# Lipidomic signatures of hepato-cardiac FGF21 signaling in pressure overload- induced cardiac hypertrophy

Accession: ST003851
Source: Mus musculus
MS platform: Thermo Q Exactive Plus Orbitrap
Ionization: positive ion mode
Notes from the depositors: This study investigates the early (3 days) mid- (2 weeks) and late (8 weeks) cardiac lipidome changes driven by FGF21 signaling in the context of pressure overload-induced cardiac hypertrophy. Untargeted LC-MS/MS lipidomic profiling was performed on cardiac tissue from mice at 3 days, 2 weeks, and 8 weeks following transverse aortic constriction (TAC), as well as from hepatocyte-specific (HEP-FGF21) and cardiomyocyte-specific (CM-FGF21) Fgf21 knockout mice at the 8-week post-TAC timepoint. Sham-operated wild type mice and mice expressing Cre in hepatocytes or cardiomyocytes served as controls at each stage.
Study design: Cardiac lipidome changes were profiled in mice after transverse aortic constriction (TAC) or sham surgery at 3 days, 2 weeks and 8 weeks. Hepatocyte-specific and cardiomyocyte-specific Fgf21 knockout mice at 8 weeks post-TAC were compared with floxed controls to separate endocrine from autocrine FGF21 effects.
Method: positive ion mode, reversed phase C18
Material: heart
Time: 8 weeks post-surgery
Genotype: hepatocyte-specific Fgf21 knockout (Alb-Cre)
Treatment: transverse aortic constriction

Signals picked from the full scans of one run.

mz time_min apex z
185.2014 19.03 3.5e6 -
261.2074 19.03 3.4e6 -
294.2288 19.03 3.4e6 -
157.1700 19.03 3.3e6 -
224.2121 19.03 3.2e6 -
209.2014 19.03 3.2e6 -
238.2024 19.03 3.2e6 -
225.1710 19.03 3.1e6 -
307.2491 19.03 3.1e6 -
266.1974 19.03 2.9e6 -
221.2014 19.03 2.8e6 -
289.2386 19.03 2.8e6 -
209.1762 19.03 2.7e6 -
201.1235 19.03 2.6e6 -
293.2447 19.03 2.6e6 -
183.1131 19.03 2.4e6 -
222.1686 19.03 2.2e6 -
318.2652 19.03 2.2e6 -
235.1555 19.03 2.2e6 -
193.1450 19.03 2.1e6 -
171.1857 19.03 1.9e6 -
223.1553 19.03 1.9e6 -
304.2132 19.03 1.8e6 -
285.1920 19.03 1.8e6 -
227.1391 19.03 1.7e6 -
211.1555 19.03 1.7e6 -
236.2121 19.03 1.6e6 -
224.1869 19.03 1.6e6 -
297.2285 19.03 1.5e6 -
207.1130 19.03 1.4e6 -
236.1396 19.03 1.4e6 -
282.2175 19.03 1.4e6 -
253.2215 19.03 1.4e6 -
220.1891 19.03 1.3e6 -
187.1079 19.03 1.2e6 -
320.2446 19.03 1.2e6 -
197.1399 19.03 1.2e6 -
171.1130 19.03 1.1e6 -
228.1344 19.03 1.0e6 -
264.2071 19.05 2.2e7 1
214.1551 19.05 6.7e6 -
255.1815 19.05 2.6e6 -
252.1816 19.05 2.6e6 -
281.2446 19.05 2.3e6 -
281.1972 19.05 2.1e6 -
283.2128 19.05 1.6e6 -
268.2130 19.05 1.5e6 -
321.2285 19.05 1.1e6 -
254.1975 19.05 1.0e6 -
168.1133 19.08 4.2e6 -
241.1659 19.08 2.2e6 -
264.1819 19.08 1.4e6 -
245.1761 19.08 1.0e6 -
231.1605 19.11 9.3e5 -
